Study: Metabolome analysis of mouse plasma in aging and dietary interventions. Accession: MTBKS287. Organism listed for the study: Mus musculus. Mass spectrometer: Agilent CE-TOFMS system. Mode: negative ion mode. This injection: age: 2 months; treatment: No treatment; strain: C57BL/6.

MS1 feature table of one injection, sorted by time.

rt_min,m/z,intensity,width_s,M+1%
16.93,61.573,1.7e3,4,-
16.93,61.916,1.5e3,5,-
16.95,58.905,4.5e3,7,-
16.95,120.767,3.2e3,8,-
16.95,61.190,2.4e3,3,-
16.96,60.117,9.5e3,4,-
16.96,60.464,4.4e3,5,-
16.96,117.953,1.6e3,7,-
16.97,92.292,2.8e3,12,-
16.97,256.050,2.6e3,12,-
16.98,120.173,8.4e3,17,-
16.98,389.106,2.5e3,9,-
16.98,121.509,2.2e3,3,-
16.98,118.053,2.1e3,4,-
17.00,106.022,2.0e3,23,-
17.00,118.667,1.8e3,5,-
17.01,60.121,9.2e3,12,-
17.01,60.184,6.8e3,9,-
17.01,122.980,3.1e3,11,-
17.01,92.336,2.3e3,5,-
17.01,121.740,1.8e3,6,-
17.02,59.923,7.9e3,5,-
17.02,120.607,3.7e3,6,-
17.02,122.976,3.3e3,8,-
17.02,134.044,2.2e3,29,-
17.03,196.046,2.4e3,12,-
17.03,118.737,2.0e3,5,-
17.04,195.048,3.7e3,8,-
17.06,92.162,4.2e3,10,-
17.06,92.448,1.8e3,7,-
17.08,92.191,3.5e3,6,-
17.08,61.706,1.7e3,3,-
17.11,122.043,2.8e3,7,-
17.11,194.989,1.7e3,15,-
17.13,58.937,4.8e3,17,-
17.13,92.269,2.9e3,11,-
17.13,151.027,2.5e3,11,-
17.13,61.578,1.8e3,9,-
17.14,61.163,2.7e3,6,-
17.15,58.785,4.3e3,7,-
17.15,92.314,2.4e3,6,-
17.15,89.021,1.7e3,5,-
17.16,58.874,4.4e3,5,-
17.16,120.524,4.2e3,9,-
17.16,61.865,1.6e3,5,-
17.16,179.019,1.4e3,4,-
17.17,60.093,1.1e4,7,-
17.17,155.004,1.5e3,33,-
17.17,58.447,1.5e3,3,-
17.18,120.556,4.0e3,4,-
17.18,118.933,2.0e3,3,-
17.18,61.459,1.9e3,4,-
17.18,666.025,1.7e3,645,-
17.20,59.979,1.3e4,4,-
17.20,92.147,7.8e3,6,-
17.20,60.166,7.6e3,21,-
17.20,60.185,7.1e3,9,-
17.20,58.972,4.7e3,14,-
17.20,134.044,2.2e3,5,-
17.20,696.026,1.5e3,16,-
17.21,60.329,5.3e3,6,-
17.21,61.217,2.3e3,6,-
17.21,118.060,2.2e3,3,-
17.22,60.927,2.7e3,6,-
17.22,118.971,1.9e3,5,-
17.23,60.442,4.5e3,7,-
17.23,194.984,1.6e3,18,-
17.24,61.436,1.9e3,5,-
17.24,121.894,1.6e3,4,-
17.25,233.064,4.6e3,15,18
17.25,61.117,2.9e3,6,-
17.25,62.028,2.6e3,15,-
17.26,60.207,6.6e3,5,-
17.27,232.070,9.9e3,14,-
17.27,121.554,1.9e3,7,-
17.27,89.025,1.7e3,39,-
17.29,120.639,3.6e3,6,-
17.29,121.355,2.2e3,6,-
17.29,61.578,1.7e3,5,-
17.30,231.209,2.5e3,15,-
17.30,92.403,1.8e3,6,-
17.31,120.741,3.1e3,7,-
17.31,61.113,2.8e3,8,-
17.31,120.933,2.6e3,8,-
17.32,134.044,2.3e3,15,-
17.33,58.527,2.9e3,3,-
17.34,60.836,3.0e3,6,-
17.34,118.902,1.8e3,5,-
17.34,121.907,1.5e3,6,-
17.34,61.875,1.5e3,5,-
17.35,61.309,2.1e3,7,-
17.35,118.965,1.8e3,7,-
17.37,61.482,1.9e3,7,-
17.37,137.048,1.6e3,17,-
17.37,89.021,1.6e3,11,-
17.39,92.191,3.7e3,9,-
17.39,118.388,2.1e3,4,-
17.39,696.030,1.6e3,46,-
17.40,60.166,7.6e3,7,-
17.40,60.745,3.2e3,5,-
17.40,61.090,3.2e3,9,-
17.40,61.715,1.7e3,5,-
17.40,121.933,1.5e3,8,-
17.41,60.184,7.0e3,7,-
17.41,118.667,1.9e3,5,-
17.42,60.782,3.1e3,5,-
17.42,682.022,2.2e3,199,-
17.42,121.855,1.6e3,5,-
17.43,60.528,4.2e3,6,-
17.43,120.728,3.3e3,4,-
17.44,96.974,1.7e3,9,-
17.45,61.683,1.7e3,9,-
17.46,94.015,3.7e3,43,-
17.46,121.253,2.3e3,6,-
17.46,137.044,1.6e3,7,-
17.47,119.988,6.7e3,6,-
17.47,60.569,4.0e3,7,-
17.47,61.208,2.4e3,5,-
17.47,123.994,2.2e3,7,-
17.47,118.464,2.1e3,3,-
17.47,106.022,1.9e3,22,-
17.47,194.989,1.5e3,8,-
17.49,121.201,2.7e3,5,-
17.50,120.511,4.1e3,6,-
17.50,77.996,3.0e3,13,-
17.52,92.162,4.3e3,5,-
17.53,60.248,6.1e3,9,-
17.53,121.997,1.5e3,4,-
17.54,120.754,3.2e3,8,-
17.54,118.857,1.8e3,7,-
17.54,137.048,1.6e3,9,-
17.54,61.738,1.6e3,6,-
17.54,61.856,1.6e3,4,-
17.55,58.705,4.3e3,8,-
17.56,118.933,2.0e3,6,-
17.57,118.072,2.0e3,7,-
17.57,121.792,1.5e3,8,-
17.61,120.243,6.2e3,17,-
17.61,121.959,1.4e3,6,-
17.62,60.166,7.6e3,7,-
17.62,120.332,5.5e3,5,-
17.62,118.927,1.9e3,6,-
17.62,61.537,1.9e3,7,-
17.62,121.869,1.6e3,9,-
17.63,60.519,4.0e3,8,-
17.64,60.736,3.2e3,5,-
17.66,121.625,1.9e3,9,-
17.67,77.993,2.6e3,18,-
17.67,61.774,1.6e3,5,-
17.69,118.047,2.0e3,5,-
17.69,118.857,1.8e3,11,-
17.70,118.832,1.8e3,10,-
17.71,59.923,8.3e3,6,-
17.71,59.950,8.2e3,5,-
17.71,120.173,7.9e3,4,-
17.71,60.686,3.4e3,5,-
17.71,62.028,2.5e3,9,-
17.72,120.396,5.0e3,6,-
17.72,121.901,1.5e3,6,-
17.73,60.121,9.2e3,11,-
17.73,61.190,2.6e3,5,-
17.73,73.031,1.5e3,51,-
17.74,119.988,7.1e3,6,-
17.74,61.113,3.0e3,3,-
17.74,61.446,1.9e3,9,-
17.75,121.381,2.1e3,5,-
17.76,89.024,1.6e3,30,-
17.76,61.641,1.6e3,5,-
17.78,120.588,4.1e3,12,-
17.78,92.369,2.1e3,5,-
17.79,155.004,1.8e3,45,-
17.80,60.492,4.3e3,8,-
17.80,144.991,1.8e3,36,-
17.80,106.022,1.7e3,13,-
17.81,60.148,7.9e3,3,-
17.81,58.727,4.5e3,6,-
17.81,118.565,2.0e3,7,-
17.81,123.990,2.0e3,5,-
17.81,61.792,1.5e3,5,-
17.82,92.133,7.9e3,7,-
17.82,122.042,3.1e3,14,-
17.82,61.126,2.8e3,10,-
17.83,62.032,2.4e3,5,-
17.83,118.135,2.2e3,7,-
17.83,61.774,1.7e3,6,-
17.84,60.166,7.4e3,17,-
17.85,92.162,6.8e3,9,-
17.85,75.983,1.4e3,9,-
17.86,682.030,1.9e3,7,-
17.88,60.799,3.1e3,5,-
17.88,58.469,2.0e3,4,-
17.88,121.644,1.7e3,6,-
17.89,60.768,3.2e3,7,-
17.90,59.743,1.3e4,8,-
17.90,58.740,4.5e3,8,-
17.90,117.918,1.5e3,5,-
17.91,121.214,2.4e3,7,-
17.91,121.907,1.5e3,8,-
17.92,137.048,1.6e3,62,-
17.93,118.666,1.9e3,6,-
17.94,58.812,4.3e3,6,-
17.94,60.818,2.9e3,8,-
17.94,61.199,2.4e3,5,-
17.94,61.290,2.2e3,7,-
17.94,118.584,1.9e3,5,-
17.94,121.586,1.7e3,7,-
17.96,61.541,1.9e3,5,-
17.98,60.954,2.8e3,4,-
17.98,120.939,2.7e3,4,-
17.98,62.028,2.5e3,11,-
17.99,59.983,1.3e4,44,-
17.99,106.021,1.8e3,22,-
18.00,120.984,2.6e3,4,-
18.00,92.314,2.5e3,12,-
18.01,60.347,5.4e3,4,-
18.01,58.910,4.2e3,7,-
18.01,92.292,2.5e3,5,-
18.01,194.989,1.4e3,6,-
18.03,118.857,1.8e3,9,-
18.05,118.730,1.8e3,5,-
18.06,60.677,3.3e3,5,-
18.06,120.888,2.9e3,4,-
18.08,58.905,4.4e3,6,-
18.08,120.850,2.9e3,5,-
18.09,58.682,4.2e3,4,-
18.10,134.047,2.0e3,5,-
18.11,120.173,8.3e3,7,-
18.11,121.689,1.7e3,3,-
18.12,59.716,1.4e4,3,-
18.12,118.148,2.2e3,7,-
18.12,121.304,2.2e3,5,-
18.12,61.628,1.7e3,5,-
18.12,194.988,1.4e3,14,-
18.13,118.970,1.9e3,5,-
18.13,75.980,1.9e3,61,-
18.14,119.975,7.4e3,5,-
18.14,61.090,3.3e3,11,-
18.15,60.148,7.6e3,9,-
18.15,92.162,4.0e3,4,-
18.16,121.599,1.8e3,6,-
18.16,121.830,1.5e3,11,-
18.18,59.979,1.3e4,7,-
18.18,58.972,4.3e3,5,-
18.18,58.838,4.3e3,3,-
18.19,157.126,1.8e3,17,-
18.19,61.491,1.8e3,4,-
18.20,61.646,1.6e3,4,-
18.21,120.600,3.8e3,7,-
18.22,118.331,2.3e3,8,-
18.22,61.354,2.2e3,5,-
18.22,118.293,2.1e3,4,-
18.22,96.970,1.4e3,6,-
18.23,119.822,9.7e3,6,-
18.23,120.243,6.2e3,7,-
18.23,60.347,5.4e3,5,-
18.23,118.046,2.0e3,4,-
18.24,60.293,5.7e3,3,-
18.24,58.785,4.5e3,6,-
18.24,118.010,2.1e3,7,-
18.24,61.559,1.7e3,3,-
18.28,92.292,2.8e3,7,-
18.29,118.902,1.9e3,5,-
18.30,92.314,2.3e3,5,-
18.31,60.945,2.7e3,5,-
18.31,123.990,1.9e3,5,-
18.32,118.072,2.1e3,5,-
18.32,121.894,1.5e3,9,-
18.33,60.704,3.5e3,5,-
18.33,118.230,2.2e3,7,-
18.33,682.022,2.0e3,32,-
18.34,60.623,3.9e3,8,-
18.35,60.338,5.3e3,10,-
18.35,77.023,1.6e3,15,-
18.37,61.090,3.3e3,10,-
18.38,61.916,1.5e3,6,-
18.40,118.540,2.2e3,11,-
18.41,61.751,1.6e3,4,-
18.42,119.854,8.9e3,7,-
18.42,121.201,2.5e3,6,-
18.42,106.021,1.8e3,7,-
18.43,92.191,3.6e3,5,-
18.43,61.176,2.6e3,7,-
18.43,61.902,1.5e3,5,-
18.44,121.458,2.0e3,9,-
18.45,60.166,7.4e3,35,-
18.45,60.510,4.2e3,5,-
18.45,61.208,2.5e3,5,-
18.45,61.719,1.8e3,7,-
18.47,118.927,2.0e3,11,-
18.47,121.856,1.6e3,5,-
18.49,61.491,1.9e3,6,-
18.49,89.024,1.7e3,58,-
18.50,59.954,8.1e3,7,-
18.50,60.392,5.1e3,6,-
18.50,121.644,1.7e3,7,-
18.51,61.149,2.6e3,7,-
18.51,118.502,1.9e3,6,-
18.51,144.991,1.6e3,361,-
18.52,58.753,4.5e3,5,-
18.53,60.360,5.2e3,6,-
18.54,77.995,2.9e3,45,-
18.54,61.404,2.0e3,5,-
18.54,92.459,1.7e3,7,-
18.55,120.173,8.1e3,5,-
18.57,92.191,3.8e3,7,-
18.57,134.047,2.2e3,5,-
18.58,62.024,2.7e3,5,-
18.58,118.882,1.9e3,4,-
18.58,106.021,1.7e3,3,-
18.60,121.920,1.5e3,8,-
18.61,120.466,4.5e3,6,-
18.61,696.026,1.5e3,35,-
18.62,134.044,2.4e3,67,-
18.62,121.285,2.2e3,9,-
18.63,120.204,8.3e3,7,-
18.63,92.214,3.2e3,9,-
18.63,61.218,2.4e3,3,-
18.64,96.970,1.8e3,12,-
18.65,61.728,1.6e3,5,-
18.67,119.975,7.3e3,4,-
18.67,122.047,2.6e3,5,-
18.67,194.989,1.7e3,21,-
18.68,60.320,5.5e3,3,-
18.68,60.818,3.0e3,9,-
18.68,682.019,1.9e3,17,-
18.69,92.132,7.6e3,9,-
18.70,194.984,1.5e3,9,-
18.70,122.010,1.4e3,5,-
18.71,120.173,8.6e3,18,-
18.71,61.336,2.2e3,5,-
18.72,59.983,1.4e4,31,-
18.72,61.610,1.8e3,5,-
18.72,62.067,1.5e3,6,-
18.72,62.099,1.5e3,5,-
18.72,92.571,1.5e3,6,-
18.73,58.741,4.5e3,7,-
18.74,60.324,5.6e3,5,-
18.74,92.191,3.7e3,11,-
18.74,60.664,3.5e3,5,-
18.74,92.235,3.2e3,5,-
18.74,60.940,2.6e3,4,-
18.74,118.857,1.8e3,7,-
18.75,60.283,6.0e3,5,-
18.75,58.937,4.8e3,4,-
18.77,61.122,2.9e3,5,-
18.78,121.278,2.4e3,5,-
18.79,60.369,5.0e3,4,-
18.79,155.000,1.5e3,11,-
18.80,60.401,4.9e3,5,-
18.80,92.381,2.2e3,8,-
18.80,118.901,1.7e3,5,-
18.81,59.689,1.4e4,5,-
18.81,59.954,7.7e3,5,-
18.81,61.190,2.5e3,7,-
18.81,118.148,2.3e3,5,-
18.81,61.610,1.8e3,6,-
18.82,60.347,5.1e3,3,-
18.82,60.818,2.9e3,7,-
18.83,58.634,4.1e3,7,-
18.84,58.620,3.9e3,6,-
18.86,120.804,3.3e3,4,-
18.86,92.337,2.3e3,5,-
18.88,60.184,7.2e3,74,-
18.88,77.993,2.3e3,7,-
18.89,118.299,2.2e3,5,-
18.89,118.047,2.2e3,4,-
18.90,60.714,3.3e3,5,-
18.90,122.047,2.9e3,14,-
18.90,121.214,2.6e3,3,-
18.90,106.022,1.6e3,19,-
18.91,91.037,2.3e3,6,-
18.92,119.720,1.2e4,5,-
18.92,58.942,4.8e3,8,-
18.92,137.048,1.6e3,4,-
18.93,92.537,1.5e3,7,-
18.94,121.715,1.8e3,6,-
18.94,121.792,1.7e3,3,-
18.96,118.869,1.7e3,5,-
18.97,120.843,3.0e3,5,-
18.97,682.024,2.3e3,38,-
18.97,118.603,1.9e3,5,-
18.99,120.191,8.4e3,6,-
19.00,59.941,8.2e3,10,-
19.01,134.047,2.0e3,6,-
19.02,59.979,1.3e4,8,-
19.02,58.972,4.6e3,5,-
19.02,58.536,2.8e3,5,-
19.02,77.024,2.0e3,7,-
19.03,61.090,3.4e3,6,-
19.03,61.108,2.8e3,6,-
19.03,61.564,1.8e3,7,-
19.04,60.148,7.7e3,7,-
19.04,120.243,6.6e3,13,-
19.04,92.292,2.8e3,6,-
19.06,58.870,4.3e3,6,-
19.06,61.582,1.8e3,10,-
19.07,92.213,3.3e3,6,-
19.07,60.745,3.2e3,6,-
19.07,121.400,2.1e3,3,-
19.07,118.401,2.1e3,4,-
